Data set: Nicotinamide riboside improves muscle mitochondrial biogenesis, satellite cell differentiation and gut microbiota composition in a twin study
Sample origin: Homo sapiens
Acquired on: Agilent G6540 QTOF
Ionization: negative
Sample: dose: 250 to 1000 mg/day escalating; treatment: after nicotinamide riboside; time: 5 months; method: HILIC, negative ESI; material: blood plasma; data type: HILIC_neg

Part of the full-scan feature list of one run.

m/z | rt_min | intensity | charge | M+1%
356.993 | 3.45 | 1.1e3 | - | -
498.999 | 3.45 | 1.1e3 | - | -
352.991 | 3.45 | 1.1e3 | - | -
448.997 | 3.45 | 1.0e3 | - | -
532.996 | 3.45 | 9.6e2 | - | -
240.995 | 3.45 | 9.6e2 | - | -
759.003 | 3.45 | 9.5e2 | - | -
653.000 | 3.45 | 9.4e2 | - | -
1033.992 | 3.45 | 8.9e2 | - | -
649.000 | 3.46 | 1.0e3 | - | -
360.996 | 3.46 | 9.8e2 | - | -
462.995 | 3.46 | 9.7e2 | - | -
364.999 | 3.46 | 9.4e2 | - | -
825.000 | 3.46 | 8.8e2 | - | -
434.995 | 3.47 | 1.2e3 | - | -
537.003 | 3.47 | 1.2e3 | - | -
597.000 | 3.47 | 1.0e3 | - | -
160.842 | 3.47 | 9.1e2 | - | -
344.994 | 3.48 | 1.1e3 | - | -
533.001 | 3.48 | 9.8e2 | - | -
332.998 | 3.49 | 1.2e3 | - | -
400.995 | 3.49 | 1.1e3 | - | -
542.999 | 3.49 | 1.1e3 | - | -
442.995 | 3.49 | 1.0e3 | - | -
574.996 | 3.49 | 9.5e2 | - | -
699.001 | 3.49 | 9.2e2 | - | -
292.989 | 3.49 | 9.0e2 | - | -
602.996 | 3.50 | 1.0e3 | - | -
672.999 | 3.50 | 1.0e3 | - | -
252.991 | 3.50 | 9.4e2 | - | -
540.993 | 3.50 | 9.0e2 | - | -
284.994 | 3.50 | 8.9e2 | - | -
482.994 | 3.51 | 1.1e3 | - | -
713.004 | 3.51 | 9.7e2 | - | -
380.992 | 3.51 | 9.4e2 | - | -
763.002 | 3.51 | 9.2e2 | - | -
656.998 | 3.51 | 8.8e2 | - | -
360.989 | 3.51 | 8.6e2 | - | -
242.988 | 3.51 | 8.5e2 | - | -
444.991 | 3.52 | 1.1e3 | - | -
